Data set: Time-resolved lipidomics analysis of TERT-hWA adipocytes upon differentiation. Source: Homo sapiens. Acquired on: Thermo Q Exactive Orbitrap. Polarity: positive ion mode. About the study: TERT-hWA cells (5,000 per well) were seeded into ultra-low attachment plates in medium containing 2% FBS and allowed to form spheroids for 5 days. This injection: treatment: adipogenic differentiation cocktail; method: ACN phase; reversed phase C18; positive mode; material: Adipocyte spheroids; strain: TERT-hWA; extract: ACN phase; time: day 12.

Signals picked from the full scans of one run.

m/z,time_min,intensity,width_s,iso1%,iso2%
362.853,2.38,5.4e4,203,-,-
498.401,2.38,4.6e4,16,-,-
420.260,2.38,4.2e4,11,-,-
368.810,2.38,2.5e4,99,-,-
294.192,2.38,2.1e4,29,-,-
485.357,2.42,1.2e5,11,-,-
764.516,2.42,9.4e4,11,-,-
544.341,2.42,4.8e4,11,-,-
318.264,2.42,4.5e4,13,-,-
258.243,2.42,3.6e4,19,-,-
334.295,2.42,3.5e4,45,-,-
394.296,2.42,3.0e4,21,-,-
372.348,2.42,2.1e4,37,-,-
463.343,2.46,1.4e5,11,-,-
720.490,2.46,8.6e4,11,-,-
530.405,2.46,6.6e4,11,-,-
430.841,2.46,5.7e4,284,-,-
454.375,2.46,4.7e4,11,-,-
492.364,2.46,4.3e4,32,-,-
790.589,2.46,3.5e4,51,-,-
323.221,2.46,3.1e4,35,-,-
441.331,2.51,1.4e5,13,-,-
502.294,2.51,1.2e5,13,-,-
418.296,2.51,8.1e4,8,-,-
480.354,2.51,8.1e4,158,-,-
584.438,2.51,5.9e4,11,-,-
550.844,2.51,2.4e4,112,-,-
293.248,2.51,2.2e4,48,-,-
412.306,2.55,4.4e4,19,-,-
336.290,2.55,4.2e4,27,-,-
410.349,2.55,4.2e4,19,-,-
448.339,2.55,3.9e4,48,-,-
358.368,2.55,3.9e4,11,-,-
353.267,2.60,1.4e5,11,-,-
306.852,2.60,1.1e5,321,-,-
540.412,2.60,1.1e5,11,-,-
356.389,2.60,7.2e4,16,-,-
397.294,2.60,7.0e4,11,-,-
309.204,2.60,5.4e4,13,-,-
520.341,2.60,5.0e4,21,-,-
378.839,2.60,3.9e4,190,-,-
432.838,2.60,1.9e4,75,-,-
385.179,2.64,8.0e4,19,-,-
341.267,2.64,5.8e4,11,-,-
446.827,2.64,3.3e4,142,-,-
366.322,2.64,3.1e4,45,-,-
834.616,2.64,2.5e4,32,-,-
394.259,2.64,2.5e4,72,-,-
496.385,2.69,1.4e5,11,-,-
380.280,2.69,9.9e4,13,-,-
352.248,2.69,6.3e4,13,-,-
746.563,2.69,5.0e4,78,-,-
504.306,2.69,3.2e4,13,-,-
331.224,2.73,1.4e5,13,-,-
326.269,2.73,1.3e5,13,-,-
276.262,2.73,2.5e4,19,-,-
285.243,2.73,2.5e4,53,-,-
307.190,2.73,2.4e4,19,-,-
430.854,2.73,2.1e4,70,-,-
354.301,2.77,1.2e5,13,-,-
311.295,2.77,3.5e4,13,-,-
295.957,2.77,2.8e4,190,-,-
629.370,2.77,2.1e4,34,-,-
287.201,2.77,1.9e4,19,-,-
283.890,2.77,1.8e4,16,-,-
452.358,2.82,1.4e5,13,-,-
344.316,2.82,5.1e4,64,-,-
299.258,2.82,5.1e4,64,-,-
298.347,2.82,4.6e4,165,-,-
516.390,2.82,3.9e4,16,-,-
414.868,2.82,3.8e4,222,-,-
514.814,2.82,2.5e4,99,-,-
536.803,2.82,2.2e4,61,-,-
332.840,2.82,2.1e4,32,-,-
452.338,2.86,1.1e5,165,-,-
515.384,2.86,5.5e4,11,-,-
374.839,2.86,4.6e4,238,-,-
472.364,2.86,4.1e4,16,-,-
308.207,2.86,2.2e4,29,-,-
436.364,2.91,3.4e4,62,-,-
261.222,2.91,2.2e4,40,-,-
343.227,2.95,9.4e4,8,-,-
378.301,2.95,5.3e4,13,-,-
380.199,2.95,4.4e4,112,-,-
315.232,2.95,3.9e4,11,-,-
385.154,2.95,3.5e4,125,-,-
428.338,2.95,3.1e4,16,-,-
364.176,2.95,2.7e4,11,-,-
486.798,2.95,2.5e4,118,-,-
388.270,3.00,5.6e4,11,-,-
422.348,3.00,3.7e4,29,-,-
321.241,3.00,2.9e4,32,-,-
384.311,3.00,2.6e4,13,-,-
648.425,3.00,2.4e4,16,-,-
272.945,3.00,2.2e4,56,-,-
387.156,3.00,1.8e4,24,-,-
702.537,3.04,6.1e4,75,-,-
432.799,3.04,3.1e4,200,-,-
330.228,3.04,2.3e4,29,-,-
426.802,3.04,2.0e4,32,-,-
375.845,3.04,1.8e4,13,-,-
399.359,3.08,1.2e5,11,-,-
392.337,3.08,5.4e4,27,-,-
659.514,3.08,3.5e4,115,-,-
582.802,3.08,2.1e4,24,-,-
766.778,3.08,2.0e4,19,-,-
360.209,3.08,1.9e4,19,-,-
356.910,3.13,7.1e4,292,-,-
424.897,3.13,6.3e4,342,-,-
615.488,3.13,6.0e4,112,-,-
428.374,3.13,3.5e4,62,-,-
267.121,3.13,2.3e4,69,-,-
260.150,3.13,2.1e4,16,-,-
329.325,3.13,1.9e4,35,-,-
372.882,3.17,9.1e4,297,-,-
450.322,3.17,9.0e4,152,-,-
501.264,3.17,7.3e4,8,-,-
290.277,3.17,4.3e4,67,-,-
335.256,3.17,2.8e4,56,-,-
366.264,3.17,2.8e4,29,-,-
400.168,3.17,2.0e4,13,-,-
376.191,3.22,1.3e5,14,-,-
360.363,3.22,7.0e4,11,-,-
394.296,3.22,2.7e4,51,-,-
271.115,3.22,2.1e4,32,-,-
251.000,3.22,1.9e4,24,-,-
329.245,3.27,1.2e5,8,-,-
485.113,3.27,8.1e4,8,-,-
571.462,3.27,7.7e4,88,-,-
348.311,3.27,6.0e4,19,-,-
399.178,3.27,2.4e4,22,-,-
376.233,3.27,2.2e4,53,-,-
385.873,3.27,1.9e4,53,-,-
518.323,3.31,1.5e5,16,31,-
320.280,3.31,9.3e4,13,-,-
376.319,3.31,8.0e4,13,-,-
399.395,3.31,7.3e4,13,-,-
566.814,3.31,3.4e4,200,-,-
328.358,3.35,1.5e5,198,-,-
516.391,3.35,1.2e5,11,-,-
365.346,3.35,1.1e5,16,-,-
609.340,3.35,8.1e4,13,-,-
755.343,3.35,6.8e4,13,-,-
555.396,3.35,3.4e4,21,-,-
342.337,3.35,3.1e4,48,-,-
318.166,3.35,2.5e4,150,-,-
290.135,3.35,2.5e4,48,-,-
292.212,3.35,2.4e4,70,-,-
770.852,3.35,2.4e4,43,-,-
314.233,3.35,2.3e4,67,-,-
550.376,3.40,1.4e5,13,-,-
376.270,3.40,1.2e5,11,-,-
404.301,3.40,1.1e5,8,-,-
687.357,3.40,1.1e5,13,-,-
567.356,3.40,9.7e4,13,-,-
352.321,3.40,8.5e4,19,-,-
527.387,3.40,8.1e4,16,-,-
374.304,3.40,6.3e4,16,-,-
671.331,3.40,5.4e4,13,-,-
409.293,3.40,5.2e4,16,-,-
649.348,3.40,5.0e4,11,-,-
677.328,3.40,4.8e4,11,-,-
544.337,3.40,4.6e4,13,-,-
304.176,3.40,2.7e4,104,-,-
276.217,3.40,2.6e4,78,-,-
457.278,3.40,2.5e4,88,-,-
462.147,3.40,2.4e4,40,-,-
355.282,3.40,2.4e4,56,-,-
397.379,3.44,6.2e4,13,-,-
432.369,3.44,5.3e4,19,-,-
498.827,3.44,4.2e4,227,-,-
430.265,3.44,2.6e4,46,-,-
273.221,3.44,2.6e4,29,-,-
486.346,3.49,1.6e5,11,-,-
509.335,3.49,1.5e5,11,-,-
531.316,3.49,9.4e4,11,-,-
418.317,3.49,6.2e4,11,-,-
356.316,3.49,4.0e4,27,-,-
252.050,3.49,2.9e4,59,-,-
510.437,3.49,2.7e4,19,-,-
308.207,3.49,2.4e4,30,-,-
269.175,3.49,2.3e4,32,-,-
636.424,3.53,1.2e5,21,43,-
311.256,3.53,1.1e5,83,-,-
472.364,3.53,1.0e5,11,-,-
448.364,3.53,7.2e4,8,-,-
466.411,3.53,5.6e4,120,-,-
329.361,3.53,4.0e4,120,-,-
644.832,3.53,2.7e4,123,-,-
254.248,3.53,2.4e4,30,-,-
351.251,3.58,9.7e4,8,-,-
377.327,3.58,6.0e4,88,-,-
311.147,3.58,2.6e4,54,-,-
310.913,3.58,2.0e4,24,-,-
422.385,3.62,1.1e5,94,26,-
456.230,3.62,9.8e4,144,26,-
313.236,3.67,2.2e4,11,-,-
333.300,3.71,1.0e5,101,-,-
428.338,3.71,9.5e4,13,-,-
411.172,3.71,5.3e4,80,-,-
